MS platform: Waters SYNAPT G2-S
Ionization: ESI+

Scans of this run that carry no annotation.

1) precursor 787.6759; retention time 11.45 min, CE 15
| m/z | rel. int. |
|---|---|
| 787.675 | 100 |
| 725.005 | 10 |
| 546.870 | 14 |
| 528.776 | 10 |
| 509.449 | 16 |
| 495.552 | 16 |
| 492.269 | 20 |
| 489.891 | 10 |
| 470.008 | 12 |
| 442.783 | 10 |

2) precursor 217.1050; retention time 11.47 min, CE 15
| m/z | rel. int. |
|---|---|
| 217.102 | 32 |
| 212.177 | 43 |
| 203.100 | 35 |
| 178.987 | 29 |
| 176.117 | 30 |
| 161.095 | 61 |
| 160.075 | 43 |
| 150.088 | 36 |
| 125.083 | 100 |
| 107.926 | 32 |

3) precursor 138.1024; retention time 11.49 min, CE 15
| m/z | rel. int. |
|---|---|
| 138.099 | 70 |
| 120.082 | 56 |
| 117.044 | 55 |
| 106.065 | 100 |

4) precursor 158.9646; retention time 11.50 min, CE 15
| m/z | rel. int. |
|---|---|
| 157.148 | 63 |
| 143.094 | 74 |
| 143.072 | 48 |
| 117.056 | 49 |
| 117.043 | 46 |
| 115.049 | 65 |
| 105.062 | 100 |
| 105.058 | 46 |

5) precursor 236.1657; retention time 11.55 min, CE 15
| m/z | rel. int. |
|---|---|
| 218.189 | 59 |
| 193.154 | 66 |
| 193.136 | 69 |
| 185.084 | 75 |
| 183.095 | 44 |
| 178.095 | 62 |
| 151.036 | 100 |
| 135.099 | 66 |
| 132.067 | 97 |

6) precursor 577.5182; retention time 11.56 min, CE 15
| m/z | rel. int. |
|---|---|
| 577.516 | 84 |
| 548.352 | 40 |
| 411.232 | 66 |
| 399.269 | 76 |
| 355.065 | 36 |
| 339.285 | 54 |
| 237.183 | 80 |
| 229.078 | 100 |
| 192.017 | 42 |
| 117.062 | 56 |

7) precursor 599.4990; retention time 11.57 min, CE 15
| m/z | rel. int. |
|---|---|
| 599.501 | 100 |
| 596.860 | 19 |
| 534.379 | 22 |
| 436.357 | 56 |
| 265.248 | 37 |
| 263.241 | 22 |
| 245.888 | 31 |
| 163.146 | 24 |
| 149.131 | 35 |
| 149.028 | 29 |

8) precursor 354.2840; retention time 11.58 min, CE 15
| m/z | rel. int. |
|---|---|
| 336.900 | 54 |
| 313.212 | 39 |
| 230.139 | 100 |
| 195.859 | 39 |
| 137.070 | 37 |

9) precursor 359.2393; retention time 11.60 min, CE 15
| m/z | rel. int. |
|---|---|
| 359.241 | 100 |
| 349.792 | 7 |
| 346.056 | 8 |
| 332.855 | 8 |
| 319.927 | 13 |
| 313.199 | 7 |
| 286.099 | 7 |
| 230.162 | 7 |
| 218.963 | 11 |
| 119.150 | 7 |

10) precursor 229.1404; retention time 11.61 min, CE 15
| m/z | rel. int. |
|---|---|
| 214.132 | 63 |
| 187.063 | 83 |
| 171.079 | 58 |
| 162.178 | 83 |
| 148.087 | 85 |
| 146.095 | 73 |
| 132.082 | 100 |
| 131.063 | 61 |
| 130.065 | 71 |
| 105.067 | 85 |

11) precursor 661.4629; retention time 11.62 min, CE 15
| m/z | rel. int. |
|---|---|
| 661.470 | 83 |
| 661.456 | 100 |
| 657.266 | 12 |
| 626.888 | 18 |
| 509.451 | 12 |
| 491.346 | 14 |
| 489.359 | 19 |
| 489.350 | 27 |
| 405.230 | 32 |
| 194.962 | 11 |

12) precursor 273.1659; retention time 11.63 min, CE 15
| m/z | rel. int. |
|---|---|
| 273.169 | 100 |
| 246.075 | 26 |
| 201.048 | 41 |
| 200.144 | 29 |
| 191.139 | 32 |
| 182.876 | 23 |
| 172.084 | 53 |
| 171.094 | 19 |
| 163.108 | 26 |
| 152.059 | 19 |
